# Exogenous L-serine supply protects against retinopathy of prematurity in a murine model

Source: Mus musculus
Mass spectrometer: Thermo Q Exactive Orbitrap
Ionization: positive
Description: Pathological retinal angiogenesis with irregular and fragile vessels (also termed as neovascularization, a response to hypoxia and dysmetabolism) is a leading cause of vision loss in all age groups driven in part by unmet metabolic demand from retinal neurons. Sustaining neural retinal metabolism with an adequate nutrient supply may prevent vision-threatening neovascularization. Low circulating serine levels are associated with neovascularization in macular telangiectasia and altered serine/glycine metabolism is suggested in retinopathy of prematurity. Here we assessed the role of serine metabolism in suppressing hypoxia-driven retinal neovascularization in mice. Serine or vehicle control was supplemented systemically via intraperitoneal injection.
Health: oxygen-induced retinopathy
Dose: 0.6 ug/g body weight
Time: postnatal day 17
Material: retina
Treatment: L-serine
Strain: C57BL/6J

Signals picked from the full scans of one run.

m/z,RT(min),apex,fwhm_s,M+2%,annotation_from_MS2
246.1690,6.16,1.4e7,21,-,
124.0867,6.20,3.2e5,101,-,
121.0395,6.22,3.6e5,16,-,
192.0139,6.35,4.8e5,18,8,
209.0405,6.35,3.7e5,19,-,
124.0868,6.37,2.8e5,49,-,
98.0715,6.39,3.6e5,5,-,
184.0961,6.44,3.7e5,22,-,
242.0988,6.46,4.0e6,22,1,
202.1065,6.46,7.4e5,22,-,
220.1170,6.48,1.6e7,23,1,pantothenic acid; C9H17NO5 [M+H]+
130.1314,6.48,3.0e5,6,-,
258.0727,6.50,3.2e5,22,7,
130.1854,6.54,5.6e5,4,-,
136.0613,6.56,1.7e7,17,-,
130.1586,6.61,6.9e7,19,-,
130.1855,6.65,6.7e5,13,-,
130.1314,6.69,6.8e5,15,-,
113.0345,6.71,2.3e6,15,1,
166.0717,6.71,1.8e6,14,-,
126.0661,6.71,3.7e5,17,-,
137.0454,6.71,2.9e5,18,-,
267.0576,6.71,2.9e5,14,-,
130.1862,6.80,2.9e5,11,-,
130.1324,6.80,2.6e5,9,-,
150.0544,6.86,3.0e5,15,-,
104.0707,6.94,3.7e5,87,-,
146.9798,6.97,2.1e6,109,-,
120.0111,6.97,2.6e5,37,-,
137.0739,6.99,4.1e5,7,-,
137.0156,6.99,3.4e5,5,-,
137.0159,7.10,1.2e6,10,-,
137.0744,7.10,1.1e6,18,-,
119.0352,7.10,6.0e5,17,-,
232.1533,7.12,2.5e7,21,1,C11H22NO4+
114.0661,7.12,2.3e7,14,-,
159.0271,7.12,7.1e6,18,-,
138.0424,7.12,1.7e6,17,-,
175.0010,7.12,1.4e6,17,8,
273.0830,7.12,6.8e5,11,-,
110.0350,7.12,6.0e5,15,-,
250.1036,7.12,4.5e5,11,-,
137.0453,7.14,1.3e8,17,-,
295.0650,7.14,1.2e6,13,-,
85.0288,7.14,2.8e5,21,-,
150.1119,7.16,1.1e6,14,-,
137.0734,7.18,6.6e5,9,-,
137.0163,7.20,1.2e6,9,-,
98.0715,7.22,3.9e5,5,-,
124.0867,7.22,3.0e5,40,-,
114.0551,7.22,2.6e5,13,-,
302.1235,7.25,2.0e6,9,-,
312.1506,7.25,4.3e5,8,-,
276.1794,7.27,7.6e5,17,-,
120.0564,7.29,3.1e5,10,-,
120.0571,7.32,3.1e5,8,-,
120.0806,7.36,3.3e7,17,-,C8H10N+
166.0856,7.36,3.1e7,17,-,C9H12NO2+
103.0543,7.36,3.9e6,15,-,
118.0651,7.36,1.5e6,15,-,
175.1095,7.36,7.9e5,15,-,
176.1127,7.38,1.0e7,15,-,
129.1043,7.38,9.2e6,15,-,
111.0811,7.38,1.0e6,15,-,
128.1011,7.38,7.0e5,15,-,
91.0546,7.38,4.0e5,15,-,
149.0592,7.38,3.5e5,15,-,
131.0488,7.38,3.3e5,15,-,
144.9816,7.46,4.5e6,109,-,
168.0682,7.46,7.1e5,140,-,
114.0913,7.46,5.3e5,39,-,
235.9120,7.46,3.9e5,103,-,
219.0966,7.48,1.1e6,12,-,
122.0810,7.50,1.4e6,58,-,
241.0784,7.50,4.9e5,12,-,
112.0506,7.57,4.1e6,12,-,
233.9138,7.57,4.5e5,105,-,
291.0687,7.59,3.1e6,11,-,
307.0426,7.59,1.7e6,12,6,
130.0497,7.61,1.9e6,9,-,
228.0969,7.61,2.9e5,14,-,
559.1493,7.64,1.2e6,13,3,
137.0747,7.64,4.5e5,5,-,
137.0738,7.68,6.0e5,11,-,
121.0719,7.71,4.2e5,13,-,
137.0745,7.73,8.7e5,5,-,
137.0158,7.73,8.2e5,8,-,
137.0736,7.73,5.2e5,5,-,
537.1672,7.77,5.2e6,16,3,
138.0424,7.83,1.4e6,21,-,
137.0453,7.85,1.1e8,20,-,
269.0868,7.85,1.3e7,20,-,
110.0350,7.85,7.9e5,20,-,
119.0352,7.85,5.3e5,20,-,
137.0158,7.90,7.8e5,7,-,
137.0734,7.90,4.7e5,11,-,
137.0745,7.94,4.9e5,11,-,
307.0427,7.97,2.1e6,26,6,
291.0688,7.99,3.3e6,26,-,
141.0654,8.01,1.3e6,17,-,
95.0607,8.01,3.3e5,17,-,
112.0506,8.03,1.2e6,15,-,
132.1016,8.06,2.5e7,15,-,
86.0968,8.06,1.1e7,15,-,
139.1185,8.08,5.7e6,15,-,
92.1105,8.08,2.5e6,15,-,
189.0570,8.08,3.4e5,18,-,
189.0862,8.10,2.0e6,17,-,
172.0598,8.12,3.4e5,15,-,
211.0681,8.12,2.7e5,17,-,
138.0545,8.16,4.2e5,14,-,
144.9817,8.18,4.5e6,52,44,
122.0811,8.23,1.1e6,35,-,
233.9139,8.23,4.6e5,50,-,
218.1378,8.25,1.7e7,15,1,
235.9120,8.25,3.9e5,48,-,
85.0288,8.27,2.9e5,16,-,
198.0866,8.34,3.0e5,15,-,
227.0781,8.38,5.9e5,12,-,
188.0699,8.41,1.9e7,13,-,
205.0963,8.41,1.1e7,13,-,Tryptophan; C11H12N2O2 [M+H]+
146.0596,8.41,1.6e6,13,-,
144.0804,8.41,8.6e5,13,-,
132.0806,8.41,4.4e5,13,-,
170.0594,8.41,2.8e5,13,-,
243.0521,8.41,2.7e5,11,9,
162.0754,8.43,4.0e7,14,1,
130.0496,8.43,7.8e6,14,-,
116.0706,8.43,3.6e6,14,30,C5H10NO2+
145.0491,8.43,2.5e6,14,1,
159.0913,8.43,5.7e5,13,-,
84.0448,8.45,6.6e6,14,-,
135.0297,8.50,4.2e5,4,-,
356.1452,8.50,3.8e5,10,-,
162.1137,8.50,2.7e5,14,-,
132.1016,8.56,1.4e7,13,-,
86.0968,8.56,9.8e6,15,-,
139.1186,8.56,6.2e6,13,-,
92.1105,8.56,4.2e6,13,-,
395.1040,8.56,4.3e5,11,8,
152.0560,8.58,4.1e7,15,-,
135.0298,8.58,8.0e5,11,-,
190.0118,8.60,1.1e6,16,6,
325.0868,8.60,7.4e5,11,-,
153.0532,8.60,6.4e5,12,-,
627.1853,8.60,2.9e5,10,-,
174.0380,8.63,3.6e6,15,-,
152.0228,8.63,2.6e5,6,-,
152.0907,8.65,2.9e5,8,-,
150.0579,8.67,2.9e7,14,-,
133.0314,8.67,1.2e7,11,4,
104.0530,8.67,3.6e6,13,3,
102.0552,8.67,5.2e5,14,-,
87.0267,8.67,4.5e5,11,-,
158.0674,8.67,3.7e5,11,-,
155.0682,8.67,3.0e5,11,-,
156.0715,8.70,9.1e6,13,-,
138.0482,8.70,3.4e6,13,-,
109.0634,8.70,9.2e5,11,-,
395.1410,8.72,3.6e5,8,-,
158.1170,8.77,1.3e6,14,-,
487.1768,8.79,1.0e6,11,3,
124.0868,8.79,9.8e5,12,-,C6H10N3+
266.0736,8.79,5.4e5,11,-,
168.0761,8.79,3.4e5,11,-,
157.0603,8.79,3.2e5,12,-,
112.0506,8.81,1.1e7,15,-,
139.0498,8.84,8.2e6,10,-,
244.0918,8.84,2.7e6,15,1,
121.0396,8.84,4.9e5,8,-,
229.1538,8.86,9.9e5,15,-,
120.0111,8.95,3.2e5,33,-,
241.1537,8.97,1.7e6,19,-,
165.0208,8.97,8.4e5,36,2,
189.0570,8.97,6.7e5,38,-,
141.0654,9.02,3.4e6,10,-,
262.1638,9.02,2.5e6,12,1,CAR 5:0;O; C12H23NO5 [M+H]+
123.0551,9.02,1.7e6,10,-,
268.1029,9.02,6.2e5,61,-,
166.0718,9.02,3.9e5,12,-,
152.0220,9.11,4.2e5,11,-,
110.0350,9.11,3.7e5,16,-,
135.0298,9.13,1.6e6,16,-,
279.1000,9.13,4.3e5,9,3,
152.0561,9.15,4.7e7,19,-,
284.0977,9.15,2.5e7,16,1,C10H14N5O5+
153.0532,9.15,8.0e5,16,-,
567.1891,9.17,7.3e5,13,4,
168.0683,9.17,7.0e5,96,-,
133.0605,9.17,6.1e5,8,3,
115.0502,9.17,5.6e5,8,-,
153.0402,9.17,4.4e5,17,-,
285.0952,9.17,2.9e5,16,-,
306.0797,9.26,1.5e6,33,1,
322.0536,9.26,8.2e5,37,-,
144.1015,9.28,5.2e6,17,-,
130.0860,9.35,2.2e6,15,-,
84.0812,9.35,7.6e5,15,-,
187.1071,9.35,2.8e5,13,-,
118.0630,9.48,1.4e6,18,-,
